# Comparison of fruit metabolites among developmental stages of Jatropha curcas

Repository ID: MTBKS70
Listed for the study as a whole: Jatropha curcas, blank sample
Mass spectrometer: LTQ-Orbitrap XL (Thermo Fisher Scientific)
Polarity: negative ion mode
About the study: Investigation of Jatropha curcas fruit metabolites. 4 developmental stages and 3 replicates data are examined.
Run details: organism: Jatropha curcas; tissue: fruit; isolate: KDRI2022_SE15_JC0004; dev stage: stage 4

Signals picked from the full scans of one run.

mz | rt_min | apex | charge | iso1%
160.956 | 30.81 | 2.9e6 | - | -
218.962 | 30.99 | 7.5e6 | 1 | 7
348.101 | 30.99 | 7.5e6 | - | -
225.061 | 30.99 | 6.4e6 | - | -
179.056 | 30.99 | 4.1e6 | - | -
438.930 | 30.99 | 9.3e5 | 1 | 19
329.232 | 31.31 | 4.3e6 | 1 | 17
160.956 | 31.40 | 3.1e6 | - | -
162.953 | 31.43 | 1.9e6 | - | -
179.056 | 31.87 | 3.9e6 | - | -
344.978 | 32.02 | 1.2e6 | 1 | 7
280.982 | 32.05 | 1.1e6 | 1 | 5
433.234 | 32.31 | 4.9e6 | 1 | 21
162.953 | 32.69 | 2.0e6 | - | -
179.056 | 32.90 | 3.5e6 | - | -
225.061 | 33.08 | 4.9e6 | - | -
220.959 | 33.43 | 4.3e6 | - | -
160.956 | 33.43 | 3.1e6 | - | -
697.210 | 33.43 | 1.5e6 | - | -
1145.683 | 33.43 | 8.9e5 | - | -
1178.427 | 33.46 | 8.1e5 | 1 | 59
160.956 | 33.87 | 3.4e6 | - | -
207.059 | 33.90 | 2.3e6 | - | -
160.956 | 34.34 | 3.1e6 | - | -
343.045 | 34.55 | 1.1e6 | 1 | 17
160.956 | 34.78 | 3.2e6 | - | -
220.959 | 34.84 | 4.3e6 | - | -
875.323 | 34.84 | 1.3e6 | - | -
161.045 | 34.87 | 9.4e5 | - | -
315.123 | 35.46 | 8.5e5 | 1 | 19
179.056 | 35.61 | 3.6e6 | - | -
220.959 | 35.81 | 3.9e6 | - | -
160.956 | 35.81 | 3.5e6 | - | -
207.059 | 35.93 | 2.2e6 | - | -
162.953 | 36.29 | 2.2e6 | - | -
721.363 | 36.43 | 5.7e6 | 1 | 32
179.056 | 36.61 | 3.3e6 | - | -
481.256 | 36.70 | 1.3e6 | 1 | 22
251.071 | 36.72 | 3.8e7 | 1 | 17
600.179 | 36.72 | 1.6e6 | 1 | 32
503.148 | 36.75 | 7.8e6 | 1 | 33
287.047 | 36.75 | 1.4e6 | 1 | 15
471.039 | 36.75 | 1.2e6 | 1 | 22
293.175 | 36.80 | 8.1e5 | 1 | 20
765.486 | 37.00 | 4.8e7 | 1 | 42
811.491 | 37.00 | 2.9e7 | 1 | 43
985.455 | 37.00 | 5.5e6 | 1 | 44
721.461 | 37.00 | 4.3e6 | 1 | 34
1114.595 | 37.03 | 3.3e6 | 1 | 56
801.463 | 37.12 | 5.6e6 | 1 | 32
828.482 | 37.12 | 1.4e6 | 1 | 34
721.364 | 37.14 | 2.1e6 | 1 | 33
349.105 | 37.35 | 9.1e5 | 1 | 10
160.956 | 37.41 | 3.4e6 | - | -
348.101 | 37.44 | 6.0e6 | - | -
162.953 | 37.44 | 2.3e6 | - | -
474.261 | 37.88 | 1.9e6 | 1 | 22
1145.683 | 37.91 | 8.8e5 | - | -
162.953 | 37.94 | 2.2e6 | - | -
207.059 | 38.09 | 2.1e6 | - | -
160.956 | 38.44 | 3.6e6 | - | -
568.070 | 38.53 | 1.0e6 | 1 | 27
723.379 | 38.59 | 8.3e5 | 1 | 37
160.956 | 38.65 | 3.5e6 | - | -
593.271 | 38.80 | 5.2e6 | 1 | 25
160.956 | 39.09 | 3.6e6 | - | -
162.953 | 39.33 | 2.4e6 | - | -
218.962 | 39.59 | 6.2e6 | 1 | 8
440.927 | 39.59 | 7.8e5 | - | -
160.956 | 39.83 | 3.6e6 | - | -
908.544 | 40.18 | 4.5e6 | 1 | 42
898.515 | 40.18 | 1.4e6 | 1 | 46
476.277 | 40.51 | 3.1e6 | 1 | 20
160.956 | 40.60 | 3.7e6 | - | -
562.313 | 40.66 | 1.5e6 | 1 | 26
559.310 | 40.80 | 9.3e6 | 1 | 29
862.414 | 40.80 | 9.7e5 | 1 | 49
160.956 | 40.92 | 3.8e6 | - | -
179.056 | 41.19 | 2.2e6 | - | -
162.953 | 41.24 | 2.5e6 | - | -
520.266 | 41.27 | 9.0e5 | 1 | 20
483.271 | 41.36 | 3.8e6 | - | -
559.310 | 41.42 | 2.6e6 | 1 | 25
577.267 | 41.42 | 8.5e5 | 1 | 30
484.274 | 41.48 | 7.9e5 | 1 | 11
160.956 | 41.80 | 3.9e6 | - | -
207.059 | 41.80 | 2.3e6 | - | -
160.956 | 42.19 | 3.8e6 | - | -
162.953 | 42.22 | 2.6e6 | - | -
595.287 | 42.54 | 2.9e6 | 1 | 26
160.956 | 42.66 | 3.9e6 | - | -
162.953 | 42.92 | 2.6e6 | - | -
160.956 | 43.10 | 4.1e6 | - | -
162.953 | 43.16 | 2.6e6 | - | -
218.962 | 43.19 | 6.5e6 | - | -
160.956 | 43.19 | 4.2e6 | - | -
220.959 | 43.19 | 4.2e6 | - | -
179.056 | 43.19 | 1.7e6 | - | -
749.531 | 43.19 | 1.0e6 | - | -
561.326 | 43.40 | 1.1e6 | 1 | 26
162.953 | 44.16 | 2.6e6 | - | -
160.956 | 44.19 | 4.0e6 | - | -
162.953 | 44.57 | 2.7e6 | - | -
218.962 | 44.87 | 6.0e6 | - | -
160.956 | 44.90 | 4.0e6 | - | -
564.329 | 45.05 | 1.1e6 | 1 | 30
160.956 | 45.08 | 3.9e6 | - | -
409.235 | 45.08 | 8.7e5 | 1 | 20
160.956 | 45.46 | 4.2e6 | - | -
265.147 | 45.78 | 3.7e6 | 1 | 11
160.956 | 46.19 | 4.0e6 | - | -
160.956 | 46.40 | 4.1e6 | - | -
780.327 | 46.69 | 1.0e6 | 1 | 37
431.219 | 46.72 | 9.0e6 | 1 | 23
160.956 | 46.81 | 4.0e6 | - | -
162.953 | 47.13 | 2.8e6 | - | -
162.953 | 47.25 | 2.8e6 | - | -
162.953 | 47.52 | 2.7e6 | - | -
697.210 | 47.55 | 1.6e6 | 1 | 33
218.962 | 48.55 | 5.8e6 | - | -
220.959 | 48.55 | 3.7e6 | - | -
162.953 | 48.55 | 2.8e6 | - | -
160.956 | 49.55 | 3.9e6 | - | -
309.173 | 49.70 | 2.4e6 | 1 | 12
218.962 | 50.32 | 5.7e6 | - | -
220.959 | 50.32 | 3.8e6 | - | -
162.953 | 50.32 | 3.0e6 | - | -
687.576 | 50.35 | 7.1e6 | 1 | 35
160.956 | 50.35 | 4.7e6 | - | -
160.956 | 50.56 | 4.0e6 | - | -
1178.427 | 50.92 | 1.8e6 | - | -
160.956 | 51.33 | 4.2e6 | - | -
353.199 | 51.33 | 1.5e6 | 1 | 17
162.953 | 51.55 | 2.7e6 | - | -
160.956 | 51.70 | 3.9e6 | - | -
677.547 | 51.76 | 4.1e6 | 1 | 37
751.566 | 51.76 | 2.0e6 | 1 | 44
704.566 | 51.82 | 7.7e5 | 1 | 43
160.956 | 51.94 | 4.0e6 | - | -
1179.430 | 51.94 | 9.9e5 | - | -
160.956 | 52.46 | 3.7e6 | - | -
990.679 | 52.67 | 2.9e6 | - | -
861.540 | 52.67 | 1.4e6 | 1 | 56
935.558 | 52.67 | 8.0e5 | - | -
162.953 | 53.88 | 2.2e6 | - | -
160.956 | 54.33 | 3.7e6 | - | -
162.953 | 54.33 | 2.5e6 | - | -
160.956 | 54.76 | 3.4e6 | - | -
162.953 | 54.97 | 2.3e6 | - | -
160.956 | 55.49 | 3.4e6 | - | -
162.953 | 55.49 | 2.3e6 | - | -
1065.701 | 56.00 | 9.4e5 | - | -
160.956 | 56.58 | 3.7e6 | - | -
991.682 | 56.79 | 1.9e6 | - | -
1064.698 | 56.79 | 1.4e6 | - | -
160.956 | 56.85 | 3.4e6 | - | -
761.595 | 56.91 | 3.6e6 | 1 | 43
715.589 | 56.91 | 1.4e6 | - | -
112.985 | 56.91 | 1.1e6 | - | -
